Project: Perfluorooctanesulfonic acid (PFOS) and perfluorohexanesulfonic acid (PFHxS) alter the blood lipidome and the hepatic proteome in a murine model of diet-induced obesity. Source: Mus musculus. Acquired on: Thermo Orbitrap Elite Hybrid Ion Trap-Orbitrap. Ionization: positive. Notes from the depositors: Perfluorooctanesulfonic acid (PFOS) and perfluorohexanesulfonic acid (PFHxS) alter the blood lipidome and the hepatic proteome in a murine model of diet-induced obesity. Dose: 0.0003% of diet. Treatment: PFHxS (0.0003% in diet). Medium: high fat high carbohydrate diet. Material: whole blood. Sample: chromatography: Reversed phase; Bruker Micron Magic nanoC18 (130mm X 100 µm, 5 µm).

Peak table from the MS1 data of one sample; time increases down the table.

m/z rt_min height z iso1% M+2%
1407.362 45.77 2.6e3 - - -
551.502 45.77 2.5e3 - - -
428.566 45.83 4.7e3 - - -
427.926 45.83 4.5e3 - - -
354.806 45.83 3.7e3 - - -
429.644 45.83 3.4e3 - - -
419.038 45.83 3.3e3 - - -
428.541 45.83 3.1e3 - - -
354.676 45.83 2.7e3 - - -
361.060 45.83 2.5e3 - - -
429.544 45.90 3.6e3 - - -
428.582 45.97 3.6e3 - - -
428.546 45.97 3.0e3 - - -
428.556 45.97 2.7e3 - - -
450.096 46.11 2.9e3 - - -
367.336 46.18 1.2e4 - - -
705.131 46.18 9.6e3 1 68 -
832.238 46.18 8.7e3 - - -
833.239 46.18 7.9e3 1 69 -
636.162 46.18 7.1e3 - - -
634.149 46.18 6.6e3 - - -
837.195 46.18 5.6e3 - - -
839.173 46.18 4.7e3 - - -
827.192 46.18 4.4e3 - - -
1171.274 46.18 4.1e3 - - -
429.486 46.18 3.9e3 - - -
1020.217 46.18 3.8e3 - - -
414.057 46.18 3.5e3 - - -
1098.255 46.18 3.4e3 - - -
487.075 46.18 3.4e3 - - -
784.583 46.18 3.3e3 - - -
429.514 46.18 3.3e3 - - -
567.050 46.18 3.3e3 - - -
428.455 46.18 3.3e3 - - -
758.568 46.18 2.7e3 - - -
610.985 46.18 2.6e3 - - -
404.979 46.25 4.1e3 - - -
909.236 46.25 4.0e3 - - -
429.669 46.25 3.8e3 - - -
915.211 46.33 7.0e3 - - -
861.180 46.33 4.4e3 - - -
544.136 46.33 4.1e3 - - -
428.499 46.33 3.1e3 - - -
428.519 46.33 2.9e3 - - -
414.270 46.39 6.6e3 - - -
428.575 46.39 4.7e3 - - -
751.193 46.39 4.6e3 - - -
429.590 46.39 4.4e3 - - -
853.227 46.39 4.2e3 - - -
725.138 46.39 4.2e3 - - -
721.201 46.39 4.0e3 - - -
368.339 46.39 3.5e3 - - -
428.466 46.39 3.4e3 - - -
428.587 46.39 3.4e3 - - -
370.355 46.46 2.7e3 - - -
708.196 46.53 8.8e3 - - -
429.436 46.53 7.9e3 - - -
652.173 46.53 6.2e3 - - -
417.017 46.53 5.9e3 - - -
433.046 46.53 5.4e3 - - -
1408.363 46.53 5.2e3 - - -
429.468 46.53 5.2e3 - - -
726.212 46.53 5.1e3 - - -
767.153 46.53 4.9e3 - - -
678.175 46.53 4.8e3 - - -
471.135 46.53 4.8e3 - - -
428.485 46.53 4.4e3 - - -
458.972 46.53 4.0e3 - - -
1407.363 46.53 3.4e3 - - -
693.116 46.60 1.2e4 1 43 -
428.738 46.60 6.8e3 - - -
354.808 46.60 4.0e3 - - -
428.532 46.60 3.7e3 - - -
626.037 46.60 3.5e3 - - -
531.101 46.67 3.5e3 - - -
417.070 46.74 5.1e3 - - -
355.342 46.74 2.9e3 - - -
428.741 46.81 6.7e3 - - -
428.610 46.81 6.6e3 - - -
355.334 46.81 4.9e3 - - -
429.579 46.81 4.1e3 - - -
571.184 46.88 1.1e4 - - -
427.923 46.88 1.0e4 - - -
399.039 46.88 6.1e3 - - -
358.048 46.94 1.3e4 - - -
363.022 46.94 1.3e4 - - -
457.083 46.94 8.0e3 - - -
429.474 46.94 5.5e3 - - -
428.700 46.94 5.1e3 - - -
361.060 46.94 3.9e3 - - -
783.571 46.94 3.4e3 - - -
439.203 47.01 1.3e4 - - -
567.068 47.01 7.6e3 - - -
414.057 47.01 6.7e3 - - -
383.141 47.01 5.8e3 - - -
429.633 47.01 5.4e3 - - -
383.101 47.01 5.3e3 - - -
428.558 47.01 5.3e3 - - -
366.013 47.01 5.2e3 - - -
478.997 47.01 4.5e3 - - -
429.710 47.01 4.4e3 - - -
735.571 47.01 3.9e3 - - -
354.193 47.08 5.1e3 - - -
428.475 47.08 4.7e3 - - -
429.792 47.08 3.9e3 - - -
384.041 47.15 8.0e3 - - -
609.397 47.22 1.1e4 - - -
655.103 47.29 8.6e3 - - -
991.210 47.29 6.9e3 - - -
1169.274 47.36 1.9e4 1 108 67
670.155 47.36 1.9e4 1 65 -
713.090 47.36 1.8e4 1 72 50
762.180 47.36 1.8e4 1 70 -
1408.363 47.36 1.5e4 1 97 106
1294.361 47.36 1.4e4 1 127 -
990.188 47.36 1.2e4 - - -
1056.273 47.36 1.2e4 1 73 -
1099.232 47.36 1.1e4 - - -
861.128 47.36 1.1e4 - - -
735.492 47.36 9.7e3 - - -
834.220 47.36 9.5e3 - - -
722.203 47.36 9.2e3 - - -
746.605 47.36 9.0e3 - - -
699.056 47.36 7.4e3 - - -
552.019 47.36 6.9e3 - - -
1065.207 47.36 6.7e3 - - -
731.139 47.36 6.6e3 - - -
951.196 47.42 1.1e4 - - -
714.108 47.42 1.0e4 - - -
758.220 47.42 8.8e3 - - -
462.948 47.42 5.5e3 - - -
492.035 47.42 4.6e3 - - -
787.109 47.48 1.6e4 1 66 76
1019.215 47.48 1.4e4 1 84 88
839.174 47.48 1.3e4 1 61 -
721.201 47.48 1.0e4 - - -
771.077 47.48 9.8e3 - - -
897.224 47.55 1.9e4 - - -
730.140 47.55 1.7e4 - - -
751.194 47.55 1.3e4 1 55 -
989.189 47.55 1.3e4 - - -
1061.229 47.55 1.1e4 1 101 69
1024.239 47.55 1.1e4 - - -
677.175 47.55 9.6e3 - - -
496.269 47.55 9.4e3 - - -
559.149 47.55 8.1e3 - - -
783.572 47.55 7.1e3 - - -
626.038 47.55 6.2e3 - - -
623.077 47.55 6.1e3 - - -
640.631 47.55 5.9e3 - - -
579.534 47.55 5.3e3 - - -
552.331 47.63 1.2e4 - - -
641.069 47.63 8.6e3 - - -
567.070 47.69 6.8e3 - - -
545.133 47.96 7.4e3 - - -
428.739 47.96 4.9e3 - - -
544.137 48.04 1.2e4 - - -
354.807 48.10 5.1e3 - - -
404.943 48.10 4.1e3 - - -
457.083 48.17 5.5e3 - - -
634.111 48.17 5.2e3 - - -
965.294 48.30 8.0e3 - - -
632.112 48.37 1.8e4 - - -
509.098 48.37 9.2e3 - - -
763.179 48.37 8.3e3 - - -
375.102 48.37 7.5e3 - - -
490.092 48.37 7.4e3 - - -
563.110 48.37 7.1e3 - - -
626.196 48.37 6.3e3 - - -
434.047 48.37 6.2e3 - - -
450.114 48.37 5.9e3 - - -
443.141 48.37 5.7e3 - - -
504.595 48.37 5.0e3 - - -
1411.361 48.37 4.9e3 - - -
509.105 48.43 7.8e3 - - -
930.265 48.50 1.3e4 - - -
547.402 48.50 9.9e3 - - -
715.089 48.50 6.2e3 - - -
492.035 48.50 4.7e3 - - -
367.336 48.57 1.5e4 - - -
450.096 48.57 4.7e3 - - -
625.199 48.78 1.4e4 - - -
587.162 48.78 1.1e4 - - -
491.089 48.78 7.7e3 - - -
420.031 48.78 7.3e3 - - -
435.044 48.78 6.7e3 - - -
493.014 48.78 5.3e3 - - -
901.209 48.78 5.0e3 - - -
1171.273 48.78 3.9e3 - - -
533.402 48.85 3.9e3 - - -
621.113 48.99 1.6e4 - - -
582.104 48.99 1.0e4 - - -
859.201 48.99 5.6e3 - - -
559.148 49.05 1.2e4 - - -
633.091 49.05 4.5e3 - - -
647.164 49.26 9.1e3 - - -
355.540 49.32 5.0e3 - - -
429.713 49.32 3.2e3 - - -
427.924 49.39 1.0e4 - - -
354.193 49.39 9.0e3 - - -
